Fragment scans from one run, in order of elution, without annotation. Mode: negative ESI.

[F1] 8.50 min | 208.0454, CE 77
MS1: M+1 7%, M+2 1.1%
73.057; 27.5 | 83.041; 3.4 | 87.009; 46.0 | 101.052; 24.8 | 103.031; 23.6
127.031; 83.6 | 128.035; 100.0 | 190.035; 4.4 | 208.045; 18.3

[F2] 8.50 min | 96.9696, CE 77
78.959; 100.0 | 79.957; 8.6 | 96.970; 42.4

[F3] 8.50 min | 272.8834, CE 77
78.959; 6.7 | 99.926; 37.6 | 116.929; 100.0 | 154.948; 3.1 | 177.903; 4.4
272.883; 14.6

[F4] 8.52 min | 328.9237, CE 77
59.014; 5.3 | 78.959; 100.0 | 158.925; 67.0 | 176.936; 33.5 | 230.947; 6.7
248.958; 6.3

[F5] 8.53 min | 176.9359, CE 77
78.959; 100.0 | 158.925; 15.7 | 176.936; 13.7

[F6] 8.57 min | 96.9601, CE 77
78.959; 100.0 | 79.957; 7.0 | 96.960; 29.1

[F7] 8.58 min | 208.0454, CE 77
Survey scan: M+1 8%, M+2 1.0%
73.057; 33.3 | 83.041; 4.4 | 87.009; 60.8 | 101.052; 25.3 | 103.031; 29.4
127.031; 96.2 | 128.035; 100.0 | 145.042; 3.1 | 190.035; 4.8 | 208.046; 18.0

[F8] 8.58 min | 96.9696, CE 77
78.959; 100.0 | 79.957; 6.0 | 96.970; 43.8

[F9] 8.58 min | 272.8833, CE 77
78.959; 3.4 | 99.926; 37.3 | 116.929; 100.0 | 254.873; 4.0 | 272.883; 15.4

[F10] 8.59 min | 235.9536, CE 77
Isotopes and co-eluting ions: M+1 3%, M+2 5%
59.014; 9.1 | 61.988; 100.0 | 78.959; 13.9 | 116.929; 4.9 | 121.041; 8.3
137.991; 14.4 | 217.903; 3.4

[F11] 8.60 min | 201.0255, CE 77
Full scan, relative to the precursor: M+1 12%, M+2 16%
59.014; 100.0 | 62.964; 7.7 | 78.959; 19.1 | 157.036; 6.6 | 159.015; 3.1
201.026; 14.9

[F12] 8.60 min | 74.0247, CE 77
65.993; 1.3 | 74.025; 100.0

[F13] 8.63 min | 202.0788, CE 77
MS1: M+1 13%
59.014; 100.0 | 81.024; 6.2 | 112.913; 6.3 | 187.080; 5.5

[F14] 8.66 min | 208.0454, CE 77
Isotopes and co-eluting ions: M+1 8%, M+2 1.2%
73.057; 31.5 | 83.041; 3.6 | 87.009; 60.2 | 101.052; 25.6 | 103.031; 29.0
127.031; 88.0 | 128.035; 100.0 | 190.035; 5.8 | 208.045; 18.5

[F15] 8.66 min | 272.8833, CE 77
99.926; 37.3 | 116.929; 100.0 | 272.883; 15.2

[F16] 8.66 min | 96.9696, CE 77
78.959; 100.0 | 79.957; 3.8 | 96.970; 42.3

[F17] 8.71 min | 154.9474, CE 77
59.014; 56.8 | 76.970; 25.3 | 78.959; 3.3 | 94.981; 3.0 | 154.947; 100.0

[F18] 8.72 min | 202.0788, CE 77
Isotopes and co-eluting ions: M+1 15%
59.014; 100.0 | 113.061; 7.3 | 122.841; 6.8 | 194.246; 7.8

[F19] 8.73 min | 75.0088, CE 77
75.009; 100.0

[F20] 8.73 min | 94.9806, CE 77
59.967; 4.3 | 76.970; 100.0 | 94.981; 78.4

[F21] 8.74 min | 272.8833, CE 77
99.926; 37.6 | 116.929; 100.0 | 254.872; 3.9 | 272.883; 15.6

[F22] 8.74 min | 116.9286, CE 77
59.014; 2.2 | 73.029; 2.2 | 99.926; 32.8 | 116.929; 100.0

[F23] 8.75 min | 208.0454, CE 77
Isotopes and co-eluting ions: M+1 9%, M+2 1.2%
73.057; 35.6 | 83.042; 4.5 | 87.009; 59.1 | 101.052; 26.2 | 103.031; 28.7
127.031; 100.0 | 128.034; 93.3 | 145.042; 4.5 | 190.035; 6.3 | 208.045; 21.2

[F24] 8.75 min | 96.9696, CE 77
78.959; 100.0 | 96.970; 41.5

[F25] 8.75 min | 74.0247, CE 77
63.147; 1.4 | 74.025; 100.0

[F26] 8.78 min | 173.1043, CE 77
76.970; 23.3 | 131.083; 15.4 | 154.947; 100.0

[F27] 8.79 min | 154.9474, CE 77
59.014; 48.5 | 76.970; 22.7 | 94.981; 2.0 | 154.948; 100.0

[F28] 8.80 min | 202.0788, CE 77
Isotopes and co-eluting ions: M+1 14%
59.014; 100.0 | 87.012; 7.0 | 98.098; 6.5 | 145.098; 18.1

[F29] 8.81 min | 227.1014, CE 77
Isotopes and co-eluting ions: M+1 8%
59.014; 10.8 | 145.098; 100.0

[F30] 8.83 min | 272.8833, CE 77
99.926; 36.6 | 116.929; 100.0 | 254.872; 3.5 | 272.883; 15.5

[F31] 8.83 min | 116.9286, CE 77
59.014; 2.0 | 73.030; 2.3 | 99.926; 29.4 | 100.926; 1.0 | 116.929; 100.0

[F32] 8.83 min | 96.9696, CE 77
78.959; 100.0 | 96.970; 45.4

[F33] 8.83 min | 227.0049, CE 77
59.014; 14.2 | 145.098; 100.0 | 166.983; 3.2

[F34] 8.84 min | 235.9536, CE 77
61.988; 100.0

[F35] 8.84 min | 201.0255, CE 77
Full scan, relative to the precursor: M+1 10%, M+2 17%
59.014; 100.0 | 78.959; 7.1 | 157.036; 5.3 | 201.025; 9.8

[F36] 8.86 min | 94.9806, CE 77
76.970; 100.0 | 94.981; 71.8

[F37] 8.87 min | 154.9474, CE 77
59.014; 48.2 | 76.970; 20.0 | 78.959; 1.5 | 94.981; 1.6 | 154.947; 100.0

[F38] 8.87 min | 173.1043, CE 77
76.970; 23.7 | 94.981; 3.3 | 131.083; 6.6 | 154.947; 100.0

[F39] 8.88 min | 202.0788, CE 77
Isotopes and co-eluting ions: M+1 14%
47.017; 6.5 | 59.014; 100.0 | 137.941; 9.8 | 145.099; 8.6

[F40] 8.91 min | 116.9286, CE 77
59.014; 2.0 | 73.030; 1.4 | 99.926; 27.4 | 100.926; 0.8 | 116.929; 100.0

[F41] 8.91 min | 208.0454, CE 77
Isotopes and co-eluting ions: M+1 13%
67.905; 3.9 | 73.057; 39.7 | 76.970; 4.2 | 83.041; 3.9 | 87.009; 58.9
101.052; 25.9 | 103.031; 32.1 | 127.031; 91.3 | 128.035; 100.0 | 208.045; 20.8

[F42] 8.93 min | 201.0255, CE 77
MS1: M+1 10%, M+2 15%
59.014; 100.0 | 78.959; 7.7 | 157.036; 6.4 | 201.026; 9.3

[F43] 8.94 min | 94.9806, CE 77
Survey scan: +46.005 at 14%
59.967; 3.1 | 76.970; 100.0 | 94.981; 71.7

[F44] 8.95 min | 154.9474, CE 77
59.014; 50.8 | 76.970; 23.3 | 78.959; 1.5 | 94.981; 2.1 | 154.947; 100.0

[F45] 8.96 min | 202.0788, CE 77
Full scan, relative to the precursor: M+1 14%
59.014; 100.0 | 119.068; 5.8 | 137.941; 7.6 | 150.008; 6.5 | 159.033; 8.8

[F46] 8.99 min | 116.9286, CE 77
59.014; 2.5 | 73.029; 1.2 | 99.926; 30.8 | 116.929; 100.0

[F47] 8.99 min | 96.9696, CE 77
78.959; 100.0 | 79.957; 3.6 | 96.970; 39.1

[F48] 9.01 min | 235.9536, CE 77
61.988; 100.0

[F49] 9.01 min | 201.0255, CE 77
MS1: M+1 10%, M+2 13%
59.014; 100.0 | 78.959; 9.4 | 157.036; 4.4 | 201.025; 11.5

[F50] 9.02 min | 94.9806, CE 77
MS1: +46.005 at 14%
59.967; 3.1 | 76.970; 100.0 | 94.981; 79.2

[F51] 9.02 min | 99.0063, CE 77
59.014; 100.0 | 99.009; 4.3

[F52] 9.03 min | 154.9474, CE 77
59.014; 51.5 | 76.970; 22.7 | 94.981; 2.5 | 154.947; 100.0

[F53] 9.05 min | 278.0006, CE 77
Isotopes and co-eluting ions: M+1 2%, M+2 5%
61.988; 100.0 | 78.959; 9.6

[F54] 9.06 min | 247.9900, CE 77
61.988; 100.0 | 76.101; 4.4 | 94.106; 4.6 | 95.893; 4.3

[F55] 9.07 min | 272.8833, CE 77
99.926; 34.7 | 116.929; 100.0 | 154.947; 3.4 | 254.872; 3.1 | 272.883; 15.2

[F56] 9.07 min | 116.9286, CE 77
59.014; 2.1 | 73.030; 1.7 | 99.926; 31.0 | 100.926; 1.1 | 116.929; 100.0

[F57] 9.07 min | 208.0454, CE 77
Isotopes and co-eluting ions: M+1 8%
73.057; 31.0 | 76.970; 10.4 | 87.009; 72.3 | 101.052; 31.2 | 103.031; 32.2
127.031; 93.3 | 128.034; 100.0 | 154.948; 9.5 | 190.034; 6.5 | 208.046; 17.7

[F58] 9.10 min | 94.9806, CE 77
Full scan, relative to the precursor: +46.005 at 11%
75.962; 3.4 | 76.970; 100.0 | 94.981; 69.8

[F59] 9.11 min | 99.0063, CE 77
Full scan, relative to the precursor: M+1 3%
59.014; 100.0

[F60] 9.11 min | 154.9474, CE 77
59.014; 57.1 | 76.970; 26.6 | 94.981; 1.8 | 154.947; 100.0

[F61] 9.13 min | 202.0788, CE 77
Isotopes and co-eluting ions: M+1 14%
59.014; 100.0 | 137.941; 12.0 | 161.861; 6.4 | 174.993; 7.1

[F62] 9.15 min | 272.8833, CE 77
99.926; 35.3 | 116.929; 100.0 | 254.872; 4.1 | 272.883; 15.7

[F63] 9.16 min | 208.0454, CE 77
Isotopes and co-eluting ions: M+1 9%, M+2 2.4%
73.057; 33.0 | 76.970; 8.6 | 87.009; 70.6 | 101.052; 26.4 | 103.031; 27.2
127.031; 98.1 | 128.035; 100.0 | 154.948; 9.9 | 190.035; 5.8 | 208.045; 22.5

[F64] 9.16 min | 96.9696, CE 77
78.959; 100.0 | 79.957; 3.3 | 96.970; 49.1

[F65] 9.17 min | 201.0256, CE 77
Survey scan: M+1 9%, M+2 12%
59.014; 100.0 | 78.959; 9.4 | 93.035; 3.5 | 135.945; 3.3 | 157.035; 7.3
201.025; 11.5

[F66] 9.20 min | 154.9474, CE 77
59.014; 50.5 | 76.970; 24.4 | 94.981; 1.7 | 154.947; 100.0

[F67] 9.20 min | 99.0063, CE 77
59.014; 100.0

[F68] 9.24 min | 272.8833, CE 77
99.926; 33.8 | 116.929; 100.0 | 254.872; 4.3 | 272.883; 16.5

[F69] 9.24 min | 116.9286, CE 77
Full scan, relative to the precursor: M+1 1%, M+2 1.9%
59.014; 2.8 | 73.030; 1.8 | 99.926; 30.4 | 116.929; 100.0

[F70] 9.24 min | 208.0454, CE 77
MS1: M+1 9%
73.057; 31.7 | 87.009; 60.4 | 95.901; 4.2 | 101.052; 30.5 | 103.031; 32.1
127.031; 100.0 | 128.035; 91.5 | 154.948; 14.9 | 172.958; 7.7 | 208.046; 13.0

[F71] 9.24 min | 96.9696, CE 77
78.959; 100.0 | 79.957; 5.3 | 96.970; 40.3

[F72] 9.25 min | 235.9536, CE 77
61.988; 100.0 | 121.041; 3.0

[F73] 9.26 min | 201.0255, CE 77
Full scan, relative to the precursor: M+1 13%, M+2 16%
59.014; 100.0 | 78.959; 8.1 | 93.035; 3.2 | 135.945; 3.3 | 157.036; 6.8
201.026; 9.0

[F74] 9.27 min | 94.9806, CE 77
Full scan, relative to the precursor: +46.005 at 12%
76.970; 100.0 | 94.981; 73.3

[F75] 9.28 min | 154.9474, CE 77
59.014; 56.9 | 76.970; 24.5 | 154.947; 100.0

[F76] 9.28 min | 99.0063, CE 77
59.014; 100.0

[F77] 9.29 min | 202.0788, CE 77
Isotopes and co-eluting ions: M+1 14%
59.014; 100.0 | 72.043; 7.5 | 78.959; 9.4 | 117.034; 6.6 | 122.037; 5.6
127.147; 7.0 | 137.941; 7.7 | 138.929; 5.7 | 174.993; 5.9

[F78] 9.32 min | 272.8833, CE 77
99.926; 37.7 | 116.929; 100.0 | 254.872; 3.6 | 272.883; 15.0

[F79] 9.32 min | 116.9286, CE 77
59.014; 3.0 | 73.029; 1.7 | 99.926; 33.3 | 116.929; 100.0

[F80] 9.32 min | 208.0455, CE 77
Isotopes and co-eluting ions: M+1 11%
73.057; 33.8 | 87.009; 67.9 | 101.052; 31.6 | 103.031; 35.1 | 127.031; 100.0
128.035; 89.1 | 154.948; 20.3 | 172.958; 6.1 | 190.036; 8.7 | 208.045; 23.0

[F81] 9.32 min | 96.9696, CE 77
78.959; 100.0 | 79.957; 6.6 | 96.970; 46.9

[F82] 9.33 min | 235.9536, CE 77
61.988; 100.0

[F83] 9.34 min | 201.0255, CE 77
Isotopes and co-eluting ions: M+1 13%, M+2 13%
59.014; 100.0 | 78.959; 7.1 | 135.945; 3.8 | 157.036; 6.2 | 201.026; 11.1

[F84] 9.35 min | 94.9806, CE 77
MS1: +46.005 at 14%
76.970; 100.0 | 94.981; 69.7

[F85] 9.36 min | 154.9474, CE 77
59.014; 47.8 | 76.970; 22.6 | 94.981; 2.3 | 154.947; 100.0

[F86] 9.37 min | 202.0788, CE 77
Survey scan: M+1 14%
51.080; 5.1 | 59.014; 100.0 | 118.120; 5.1 | 137.941; 9.3

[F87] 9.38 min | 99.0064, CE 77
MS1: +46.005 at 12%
59.014; 100.0

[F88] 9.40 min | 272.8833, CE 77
99.926; 36.2 | 116.929; 100.0 | 254.872; 3.7 | 272.883; 16.0

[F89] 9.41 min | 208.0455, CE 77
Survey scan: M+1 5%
73.057; 44.7 | 76.970; 13.3 | 87.009; 64.0 | 101.052; 30.2 | 103.031; 35.8
127.031; 94.5 | 128.035; 100.0 | 154.948; 17.5 | 172.959; 5.7 | 208.045; 26.5

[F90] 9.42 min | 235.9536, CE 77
61.988; 100.0

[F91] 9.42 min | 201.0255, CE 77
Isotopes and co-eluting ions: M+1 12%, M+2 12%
59.014; 100.0 | 78.959; 8.8 | 135.946; 3.8 | 157.036; 6.7 | 201.025; 9.9

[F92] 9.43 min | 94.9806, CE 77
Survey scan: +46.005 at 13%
59.967; 3.4 | 76.970; 100.0 | 94.981; 66.0

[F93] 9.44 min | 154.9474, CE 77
59.014; 49.0 | 76.970; 23.7 | 94.981; 2.5 | 154.947; 100.0

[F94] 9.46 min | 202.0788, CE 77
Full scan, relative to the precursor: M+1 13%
59.014; 100.0 | 60.979; 7.2 | 65.893; 6.1 | 65.982; 6.7 | 179.174; 6.1

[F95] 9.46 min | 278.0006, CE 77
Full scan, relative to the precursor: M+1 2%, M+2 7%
61.988; 100.0 | 78.959; 5.9

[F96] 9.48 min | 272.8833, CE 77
99.926; 36.2 | 116.929; 100.0 | 254.872; 3.6 | 272.883; 15.3

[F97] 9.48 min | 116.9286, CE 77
59.014; 2.5 | 73.029; 1.5 | 99.926; 29.1 | 116.929; 100.0

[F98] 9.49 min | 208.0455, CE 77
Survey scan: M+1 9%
73.057; 34.3 | 76.970; 8.7 | 87.009; 58.9 | 101.052; 25.5 | 103.031; 29.2
127.031; 100.0 | 128.035; 94.4 | 154.948; 15.0 | 172.958; 11.6 | 208.046; 18.9

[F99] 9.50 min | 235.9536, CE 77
61.988; 100.0

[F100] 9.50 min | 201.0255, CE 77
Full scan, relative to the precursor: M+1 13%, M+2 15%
59.014; 100.0 | 78.959; 7.7 | 93.035; 4.3 | 135.945; 4.9 | 157.036; 7.5
201.026; 9.4

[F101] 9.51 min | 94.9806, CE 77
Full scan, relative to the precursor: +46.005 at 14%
76.970; 100.0 | 94.981; 77.3

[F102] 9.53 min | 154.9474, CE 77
59.014; 48.1 | 76.970; 22.2 | 94.981; 2.4 | 154.947; 100.0

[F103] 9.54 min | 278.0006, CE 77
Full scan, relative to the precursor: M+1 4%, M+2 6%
61.988; 100.0 | 78.959; 11.2

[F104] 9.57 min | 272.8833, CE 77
99.926; 36.3 | 116.929; 100.0 | 254.872; 3.6 | 272.883; 15.1

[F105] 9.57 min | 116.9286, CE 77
59.014; 2.2 | 73.030; 1.6 | 99.926; 27.5 | 116.929; 100.0

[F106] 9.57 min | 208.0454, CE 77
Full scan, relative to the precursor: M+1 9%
73.057; 31.5 | 76.970; 13.1 | 87.009; 57.5 | 101.052; 26.8 | 103.031; 31.0
104.059; 5.9 | 127.031; 90.1 | 128.035; 100.0 | 154.948; 19.8 | 208.046; 16.0

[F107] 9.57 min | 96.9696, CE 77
78.959; 100.0 | 79.957; 5.8 | 96.970; 40.0

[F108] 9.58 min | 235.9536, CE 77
61.988; 100.0

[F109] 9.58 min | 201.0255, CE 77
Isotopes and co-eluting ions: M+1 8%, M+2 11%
59.014; 100.0 | 78.959; 6.8 | 135.945; 4.5 | 157.036; 4.7 | 201.026; 9.6

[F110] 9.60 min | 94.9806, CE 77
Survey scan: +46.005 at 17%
59.967; 3.3 | 76.970; 100.0 | 94.981; 69.0

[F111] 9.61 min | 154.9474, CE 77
59.014; 52.2 | 76.970; 22.2 | 94.981; 2.8 | 154.947; 100.0

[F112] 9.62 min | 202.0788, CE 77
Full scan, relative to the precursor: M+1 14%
47.036; 6.6 | 51.021; 6.8 | 59.014; 100.0 | 61.018; 9.1 | 128.890; 6.5
137.941; 13.6 | 143.115; 8.1 | 161.013; 7.5 | 179.980; 7.3

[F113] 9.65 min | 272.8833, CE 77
99.926; 33.5 | 116.929; 100.0 | 254.872; 3.9 | 272.883; 14.9

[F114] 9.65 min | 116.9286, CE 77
59.014; 3.1 | 73.030; 1.1 | 99.926; 32.9 | 116.929; 100.0

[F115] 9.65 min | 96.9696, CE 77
78.959; 100.0 | 79.957; 7.1 | 96.970; 37.4

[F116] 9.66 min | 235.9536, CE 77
61.988; 100.0

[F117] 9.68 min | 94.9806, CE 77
59.967; 3.2 | 76.970; 100.0 | 94.981; 73.0

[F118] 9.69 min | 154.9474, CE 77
59.014; 47.7 | 76.970; 24.3 | 94.981; 2.5 | 154.947; 100.0

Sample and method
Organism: Mus musculus
Mass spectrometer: Thermo orbitrap exploris 240
Preparation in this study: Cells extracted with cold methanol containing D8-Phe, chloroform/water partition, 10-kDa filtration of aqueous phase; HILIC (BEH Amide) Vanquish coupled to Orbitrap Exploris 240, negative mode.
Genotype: control (empty vector)
Treatment: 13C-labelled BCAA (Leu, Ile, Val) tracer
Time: 24 h
Material: differentiated brown adipocytes
Sample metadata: Cell
Study: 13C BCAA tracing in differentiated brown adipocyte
